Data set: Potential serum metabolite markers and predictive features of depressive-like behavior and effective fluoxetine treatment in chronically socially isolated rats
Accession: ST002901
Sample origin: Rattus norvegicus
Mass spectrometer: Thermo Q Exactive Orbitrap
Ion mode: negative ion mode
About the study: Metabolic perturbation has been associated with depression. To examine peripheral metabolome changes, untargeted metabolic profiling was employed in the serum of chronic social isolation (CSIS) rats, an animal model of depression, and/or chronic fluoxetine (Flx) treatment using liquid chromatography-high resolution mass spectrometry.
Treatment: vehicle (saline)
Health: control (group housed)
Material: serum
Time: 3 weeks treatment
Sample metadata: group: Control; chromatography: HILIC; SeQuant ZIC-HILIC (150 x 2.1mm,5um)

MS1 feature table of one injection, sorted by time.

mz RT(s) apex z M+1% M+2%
251.077 1039 3.7e4 - - -
288.120 1039 3.2e4 - - -
173.130 1039 1.9e4 - - -
186.046 1039 1.5e4 - - -
321.039 1039 1.3e4 - - -
275.033 1039 1.1e4 - - -
122.034 1039 1.0e4 - - -
258.952 1039 9.2e3 - - -
267.072 1039 9.2e3 - - -
165.031 1039 8.6e3 - - -
332.146 1042 4.9e4 - - -
116.037 1042 3.4e4 - - -
242.115 1042 1.7e4 - - -
129.032 1042 1.2e4 - - -
103.953 1042 1.1e4 - - -
88.989 1042 9.1e3 - - -
199.023 1042 8.8e3 - - -
225.000 1046 4.1e4 - - -
238.950 1046 1.8e4 - - -
130.985 1046 1.2e4 - - -
174.003 1049 2.9e5 - - -
71.014 1049 9.4e4 - - -
158.016 1049 1.5e4 - - -
337.013 1049 1.2e4 - - -
180.924 1049 8.9e3 - - -
340.960 1049 8.8e3 - - -
101.025 1052 3.8e5 - - -
209.067 1052 7.1e4 - - -
146.984 1052 5.3e4 - - -
89.016 1052 4.1e4 - - -
211.084 1052 2.2e4 - - -
224.078 1052 1.7e4 - - -
202.042 1052 1.5e4 - - -
177.013 1052 1.1e4 - - -
120.902 1056 7.2e4 - - -
86.000 1059 1.2e5 - - -
180.880 1059 1.1e4 - - -
308.996 1059 9.2e3 - - -
126.937 1062 4.7e5 - - -
161.094 1062 7.3e4 - - -
